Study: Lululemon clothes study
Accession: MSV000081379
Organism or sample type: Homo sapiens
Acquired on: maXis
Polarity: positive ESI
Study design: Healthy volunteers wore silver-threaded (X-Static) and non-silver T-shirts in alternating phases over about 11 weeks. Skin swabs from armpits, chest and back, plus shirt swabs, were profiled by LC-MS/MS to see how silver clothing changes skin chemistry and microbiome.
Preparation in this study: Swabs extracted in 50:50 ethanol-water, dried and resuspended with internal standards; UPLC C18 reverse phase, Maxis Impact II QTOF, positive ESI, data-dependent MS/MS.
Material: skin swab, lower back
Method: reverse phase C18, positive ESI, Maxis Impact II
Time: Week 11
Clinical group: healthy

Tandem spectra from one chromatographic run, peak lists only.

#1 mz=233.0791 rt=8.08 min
{"msms": {"190.114": 17,"216.051": 22,"217.106": 13,"233.075": 100}}

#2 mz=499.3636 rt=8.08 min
{"msms": {"88.049": 21,"95.092": 29,"111.113": 26,"129.049": 26,"133.069": 28,"153.092": 24,"167.107": 23,"173.030": 23,"183.101": 25,"183.120": 23,"193.121": 25,"195.119": 23,"209.120": 42,"211.100": 22,"299.280": 23,"329.172": 27,"329.309": 22,"403.374": 21,"459.241": 27,"465.356": 38,"473.688": 25,"499.364": 100}}

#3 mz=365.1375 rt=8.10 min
{"msms": {"243.099": 16,"264.121": 16,"300.894": 11,"307.291": 14,"348.320": 5,"363.209": 16,"363.289": 10,"365.133": 100}}

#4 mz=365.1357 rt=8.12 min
{"msms": {"84.925": 4,"95.046": 14,"151.095": 16,"187.148": 18,"200.961": 14,"201.150": 12,"203.127": 12,"207.108": 25,"219.123": 10,"233.021": 20,"349.205": 10,"351.236": 11,"363.174": 13,"363.262": 17,"365.136": 100}}

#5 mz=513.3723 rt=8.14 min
{"msms": {"81.032": 21,"101.096": 14,"115.079": 9,"115.112": 90,"116.117": 11,"117.091": 94,"135.102": 8,"173.154": 100,"174.159": 18,"175.134": 42,"176.134": 10,"177.138": 9,"185.136": 9,"193.142": 15,"231.196": 40,"233.177": 42,"234.178": 9,"289.241": 8,"387.265": 8,"427.297": 9,"445.312": 8,"513.376": 92}}

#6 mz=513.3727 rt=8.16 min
{"msms": {"81.031": 13,"99.081": 11,"101.099": 21,"115.112": 70,"117.092": 100,"118.097": 11,"173.155": 100,"174.159": 18,"175.133": 41,"185.134": 18,"214.154": 17,"231.197": 34,"233.176": 49,"234.178": 12,"249.203": 11,"289.236": 14,"291.220": 14,"307.249": 15,"349.258": 13,"369.263": 18,"429.283": 12,"513.377": 77}}

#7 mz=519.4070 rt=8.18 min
{"msms": {"81.032": 19,"97.100": 11,"101.100": 13,"115.112": 74,"117.090": 31,"173.155": 100,"174.156": 23,"214.157": 11,"231.193": 20,"233.182": 21,"243.169": 12,"251.183": 11,"269.720": 11,"289.242": 14,"312.223": 10,"313.174": 10,"371.242": 13,"387.260": 10,"441.355": 15,"510.891": 17,"513.371": 27,"517.372": 13}}

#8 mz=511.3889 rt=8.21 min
{"msms": {"81.032": 21,"82.036": 16,"101.096": 11,"115.075": 21,"115.112": 85,"117.090": 42,"164.185": 10,"173.110": 10,"173.155": 100,"175.133": 44,"177.157": 10,"185.137": 12,"191.164": 10,"193.141": 10,"214.164": 10,"231.195": 35,"233.177": 47,"234.179": 19,"249.206": 10,"289.239": 16,"291.221": 19,"509.377": 15}}

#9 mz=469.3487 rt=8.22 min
{"msms": {"101.059": 13,"133.101": 11,"187.166": 15,"197.127": 13,"223.095": 11,"233.116": 9,"267.127": 17,"271.185": 13,"301.168": 10,"375.349": 10,"385.323": 12,"446.191": 14,"449.373": 9,"451.130": 10,"451.317": 10,"452.333": 14,"452.413": 14,"453.341": 12,"466.535": 32,"467.373": 10,"467.534": 18,"469.350": 100}}

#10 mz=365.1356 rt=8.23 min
{"msms": {"81.070": 8,"143.014": 7,"171.043": 11,"213.035": 13,"310.133": 8,"363.173": 12,"363.252": 13,"363.298": 13,"365.139": 100}}

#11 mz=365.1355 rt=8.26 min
{"msms": {"107.084": 17,"175.151": 15,"244.100": 14,"307.306": 9,"309.232": 9,"315.310": 17,"321.304": 12,"336.884": 15,"348.322": 12,"363.006": 12,"365.138": 100}}

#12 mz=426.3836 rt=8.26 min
{"msms": {"95.086": 54,"97.104": 44,"111.079": 44,"119.088": 44,"161.134": 43,"162.086": 54,"163.140": 40,"175.148": 41,"177.161": 43,"179.143": 49,"189.165": 59,"195.064": 64,"203.145": 46,"204.182": 57,"205.194": 100,"219.213": 51,"246.227": 46,"255.215": 65,"261.255": 51,"271.208": 41,"297.257": 41,"407.377": 54}}
